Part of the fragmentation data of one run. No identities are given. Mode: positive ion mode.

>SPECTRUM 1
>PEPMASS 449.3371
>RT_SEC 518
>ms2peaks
(59.0638, 100); (102.1259, 5); (449.3381, 82)

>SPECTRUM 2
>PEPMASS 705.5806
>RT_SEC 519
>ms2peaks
(135.1165, 2); (147.1178, 3); (149.1312, 2);
(161.1315, 3); (175.1491, 2); (243.2169, 2);
(259.2429, 2); (287.2802, 2); (301.2171, 3);
(319.2260, 4); (336.2274, 2); (337.2358, 29);
(368.3328, 2); (369.3511, 88); (370.3557, 8);
(371.3593, 2); (688.5694, 2); (705.5750, 100)

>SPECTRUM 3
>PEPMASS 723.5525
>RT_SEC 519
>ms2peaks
(135.1177, 2); (147.1158, 2); (161.1308, 4);
(243.2104, 2); (301.2154, 4); (302.2186, 2);
(319.2273, 6); (320.2296, 4); (337.2370, 4);
(338.2389, 4); (355.1881, 7); (369.3513, 81);
(370.3548, 100); (670.5614, 3); (688.5728, 16);
(706.5038, 3); (706.5828, 20)

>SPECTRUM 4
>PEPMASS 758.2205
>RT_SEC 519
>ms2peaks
(149.0454, 1); (184.0745, 13); (207.0331, 1);
(221.0849, 3); (225.0437, 2); (266.9980, 1);
(281.0523, 13); (295.1045, 1); (299.0618, 3);
(324.9887, 1); (326.9691, 2); (341.0180, 7);
(355.0676, 4); (359.0252, 1); (369.3495, 6);
(415.0356, 5); (429.0846, 8); (489.0580, 1);
(503.1074, 12); (758.2153, 100)

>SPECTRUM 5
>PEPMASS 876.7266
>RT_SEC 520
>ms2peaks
(184.0729, 1); (293.2102, 7); (337.2743, 1);
(549.4848, 16); (575.4502, 1); (577.4452, 12);
(577.5220, 1); (595.4575, 1); (596.4842, 1);
(598.4868, 1); (600.4901, 1); (603.4580, 15);
(605.4724, 13); (631.4912, 11); (789.6200, 1);
(841.6812, 2); (841.7319, 1); (858.7070, 1);
(859.5341, 2); (859.6982, 6); (873.9167, 1);
(876.7154, 100)

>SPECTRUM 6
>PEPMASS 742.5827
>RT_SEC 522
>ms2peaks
(147.1171, 1); (341.2062, 1); (352.3462, 2);
(352.3614, 1); (360.2268, 1); (369.3513, 10);
(371.3420, 2); (373.2319, 1); (397.3877, 1);
(424.3371, 1); (699.4982, 1); (701.5430, 2);
(707.5375, 15); (725.5049, 1); (725.5539, 1);
(742.5773, 100)

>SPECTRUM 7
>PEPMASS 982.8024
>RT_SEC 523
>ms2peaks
(337.2703, 6); (577.5147, 17); (601.5102, 4);
(602.5287, 4); (603.5289, 18); (604.5289, 6);
(605.5452, 21); (621.4869, 9); (629.5429, 7);
(637.4759, 4); (663.5010, 7); (665.5184, 12);
(691.5269, 4); (809.6648, 9); (837.6925, 5);
(849.7203, 4); (922.7121, 9); (929.7575, 100);
(947.7167, 18); (947.7673, 39); (965.7518, 6);
(965.7939, 4)

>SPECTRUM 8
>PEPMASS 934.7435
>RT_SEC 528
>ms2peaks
(283.2050, 2); (337.2730, 2); (573.4845, 16);
(597.4838, 4); (599.5012, 18); (604.5350, 2);
(605.5389, 2); (615.4949, 2); (616.5011, 3);
(617.5026, 4); (619.4725, 7); (621.4810, 1);
(645.4918, 1); (775.6396, 3); (847.6970, 1);
(881.7463, 2); (899.7097, 54); (916.7360, 1);
(917.7128, 2); (934.7362, 100)

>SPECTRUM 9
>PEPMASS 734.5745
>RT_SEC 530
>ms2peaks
(109.1118, 3); (147.1175, 3); (184.0731, 12);
(233.2249, 5); (243.2107, 2); (247.2407, 2);
(287.2689, 3); (349.1958, 5); (369.3510, 90);
(381.3509, 3); (383.3604, 4); (384.3785, 2);
(603.5280, 3); (685.5545, 6); (699.5530, 7);
(716.5680, 2); (717.5713, 16); (734.5700, 100)

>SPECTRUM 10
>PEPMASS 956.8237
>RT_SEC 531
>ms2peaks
(88.1130, 18); (369.3465, 6); (575.5018, 13);
(577.5153, 40); (578.5145, 15); (579.5279, 31);
(601.5141, 7); (602.5140, 5); (603.5283, 21);
(605.5569, 6); (627.5315, 5); (637.4781, 11);
(639.4932, 25); (641.5063, 11); (665.5081, 30);
(769.6288, 11); (771.6136, 11); (773.6199, 6);
(813.6511, 5); (903.7343, 81); (921.7478, 100);
(939.7452, 15)

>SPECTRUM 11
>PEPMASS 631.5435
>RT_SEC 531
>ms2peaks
(135.1160, 4); (147.1158, 5); (161.1314, 3);
(175.1516, 4); (257.2271, 4); (263.2011, 9);
(367.3322, 4); (369.3501, 100); (631.5401, 56)

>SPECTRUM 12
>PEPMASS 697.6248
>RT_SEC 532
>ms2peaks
(147.1157, 3); (161.1331, 3); (243.2097, 2);
(293.2096, 10); (294.2140, 8); (311.2213, 11);
(312.2251, 7); (369.3511, 70); (370.3547, 100);
(680.5674, 21)

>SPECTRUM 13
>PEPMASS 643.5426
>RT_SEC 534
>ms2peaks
(147.1244, 3); (175.1403, 2); (257.2248, 3);
(275.1979, 4); (341.3010, 14); (342.3085, 12);
(367.3255, 6); (369.3499, 32); (608.5682, 100);
(626.5887, 4); (643.5388, 39)

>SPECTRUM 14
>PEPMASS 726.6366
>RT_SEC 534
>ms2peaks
(88.1127, 2); (135.1159, 2); (161.1329, 3);
(217.2013, 2); (243.2118, 3); (261.2582, 3);
(295.2235, 9); (309.2035, 3); (357.2034, 14);
(358.2045, 11); (369.3486, 18); (370.3541, 6);
(371.3583, 3); (397.3810, 100); (673.5895, 5);
(677.5504, 5); (691.5922, 9); (691.6157, 5);
(708.6217, 3); (709.5344, 5); (709.6066, 2);
(726.6315, 56)

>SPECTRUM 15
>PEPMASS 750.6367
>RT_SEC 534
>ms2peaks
(88.1130, 3); (135.1163, 2); (147.1159, 3);
(161.1313, 3); (175.1475, 2); (189.1648, 2);
(301.2129, 5); (315.3061, 2); (319.2257, 7);
(369.3499, 12); (370.3538, 5); (383.3667, 3);
(397.3805, 100); (633.6154, 3); (633.6340, 5);
(715.6008, 17); (733.6129, 6); (750.6327, 52)

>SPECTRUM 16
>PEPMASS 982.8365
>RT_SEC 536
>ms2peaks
(88.1136, 6); (307.2045, 1); (339.2876, 1);
(465.3593, 1); (601.5173, 1); (603.5303, 4);
(604.5402, 2); (605.5496, 17); (637.4836, 1);
(663.4926, 2); (665.5077, 3); (759.5884, 1);
(797.6693, 1); (799.6380, 1); (809.6609, 1);
(837.6805, 1); (849.6893, 1); (929.7569, 14);
(947.7612, 10); (965.7308, 4); (965.7786, 2);
(982.8231, 100)

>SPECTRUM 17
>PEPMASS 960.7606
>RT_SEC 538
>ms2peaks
(267.2116, 1); (285.2204, 2); (309.2206, 3);
(337.2713, 2); (339.2896, 2); (597.4849, 2);
(599.5006, 36); (621.4799, 5); (623.5025, 11);
(625.5148, 8); (643.4790, 1); (645.4844, 6);
(907.7249, 2); (925.7248, 67); (942.7444, 2);
(943.7341, 3); (960.7567, 100)

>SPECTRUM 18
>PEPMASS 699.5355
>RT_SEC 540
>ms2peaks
(135.1174, 3); (137.0611, 3); (147.1148, 3);
(149.1274, 3); (161.1308, 4); (175.1500, 3);
(201.1225, 3); (215.1052, 3); (215.1788, 4);
(233.2247, 3); (243.2103, 5); (293.2089, 9);
(294.2213, 6); (312.2216, 3); (331.1901, 42);
(348.2880, 3); (369.3506, 84); (370.3538, 9);
(635.6479, 16); (643.4731, 3); (682.5740, 5);
(699.5304, 100)

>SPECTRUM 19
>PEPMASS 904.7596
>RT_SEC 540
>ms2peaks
(293.2105, 14); (577.5148, 42); (605.4738, 62);
(631.4893, 71); (869.7199, 6); (887.7256, 19);
(904.7537, 100)

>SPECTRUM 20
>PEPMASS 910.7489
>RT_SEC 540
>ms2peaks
(265.1940, 3); (277.2152, 6); (283.2052, 7);
(313.2714, 3); (337.2723, 3); (549.4846, 19);
(573.4857, 5); (575.5000, 72); (595.4682, 10);
(599.4999, 25); (611.4628, 4); (613.4793, 42);
(615.4927, 3); (619.4677, 15); (621.4799, 3);
(875.7073, 100); (892.7297, 2); (893.7162, 59);
(910.7404, 83)

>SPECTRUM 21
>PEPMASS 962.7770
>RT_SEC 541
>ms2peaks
(309.2223, 2); (339.2899, 2); (599.5011, 10);
(600.4979, 4); (601.5136, 24); (623.4932, 2);
(625.5128, 7); (627.5281, 2); (645.4879, 5);
(647.4984, 6); (649.5104, 2); (927.7365, 79);
(944.7614, 2); (945.7410, 2); (962.7648, 100)

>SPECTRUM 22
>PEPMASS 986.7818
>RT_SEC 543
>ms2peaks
(88.1139, 1); (291.2145, 1); (309.2207, 2);
(339.2888, 3); (577.5123, 1); (621.4886, 2);
(623.4965, 6); (625.5163, 32); (647.4977, 2);
(649.5150, 14); (651.5355, 3); (669.4943, 1);
(933.7238, 2); (933.7926, 2); (951.7390, 49);
(969.7407, 1); (986.7754, 100)

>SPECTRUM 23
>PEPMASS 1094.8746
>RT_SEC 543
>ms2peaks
(301.2165, 8); (367.3368, 6); (369.3513, 100);
(391.2889, 4); (669.5580, 51); (704.5931, 42);
(1094.8634, 31)

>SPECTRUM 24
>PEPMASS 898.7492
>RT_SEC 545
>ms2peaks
(184.0730, 4); (537.4813, 5); (561.4860, 8);
(563.5034, 15); (575.4952, 2); (577.5143, 3);
(583.4637, 1); (587.5020, 7); (595.4690, 2);
(599.4886, 4); (601.4814, 4); (601.5039, 3);
(603.5220, 2); (607.4667, 2); (613.4875, 5);
(621.4852, 4); (811.5958, 3); (863.7073, 44);
(880.7374, 2); (881.7421, 51); (893.7123, 5);
(898.7392, 100)

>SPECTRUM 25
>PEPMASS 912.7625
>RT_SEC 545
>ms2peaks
(285.2199, 4); (549.4819, 5); (575.5012, 59);
(577.5164, 6); (595.4708, 7); (597.4838, 7);
(599.5013, 3); (601.5146, 7); (603.5309, 4);
(613.4731, 2); (614.4841, 2); (615.4919, 6);
(621.4846, 11); (623.5023, 3); (859.7133, 3);
(877.7225, 100); (894.7466, 2); (895.7278, 12);
(912.7574, 55)

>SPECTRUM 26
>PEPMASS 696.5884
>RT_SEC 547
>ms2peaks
(147.1144, 2); (161.1326, 3); (243.2103, 3);
(293.2111, 5); (311.2217, 6); (327.2304, 2);
(369.3512, 100); (370.3553, 12); (678.6727, 13);
(679.5638, 5); (696.5858, 90)

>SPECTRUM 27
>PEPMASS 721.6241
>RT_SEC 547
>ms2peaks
(59.0631, 8); (135.1176, 1); (147.1165, 1);
(161.1361, 2); (190.1629, 1); (243.2095, 1);
(244.2168, 1); (317.2182, 1); (335.2204, 2);
(336.2244, 2); (369.3516, 14); (370.3556, 18);
(382.3497, 1); (384.3727, 1); (580.5348, 1);
(686.5535, 1); (686.6033, 5); (703.6129, 2);
(704.5613, 5); (704.6075, 1); (719.2909, 1);
(721.6168, 100)

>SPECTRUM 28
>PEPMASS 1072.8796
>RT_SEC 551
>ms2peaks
(279.2300, 5); (367.3353, 49); (369.3504, 100);
(391.2819, 12); (647.5737, 47); (664.6001, 13);
(682.6074, 10); (1072.8782, 57)

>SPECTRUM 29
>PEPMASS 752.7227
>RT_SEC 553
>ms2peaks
(88.1133, 100); (365.1539, 9); (366.1567, 7);
(369.3507, 8); (370.3527, 6); (383.1623, 5);
(384.1632, 5); (750.2628, 4)

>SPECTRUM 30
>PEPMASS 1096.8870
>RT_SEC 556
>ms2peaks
(303.2319, 7); (367.3338, 10); (369.3515, 100);
(391.2842, 10); (671.5739, 56); (688.6038, 2);
(706.6105, 40); (1096.8813, 26)

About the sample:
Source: Rattus norvegicus
Sample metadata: genotype: low capacity runner; feeding state: Fed; time: 52 weeks of diet; method: reversed phase LC-QTOF; treatment: caloric restriction 40%; material: plasma
Dataset: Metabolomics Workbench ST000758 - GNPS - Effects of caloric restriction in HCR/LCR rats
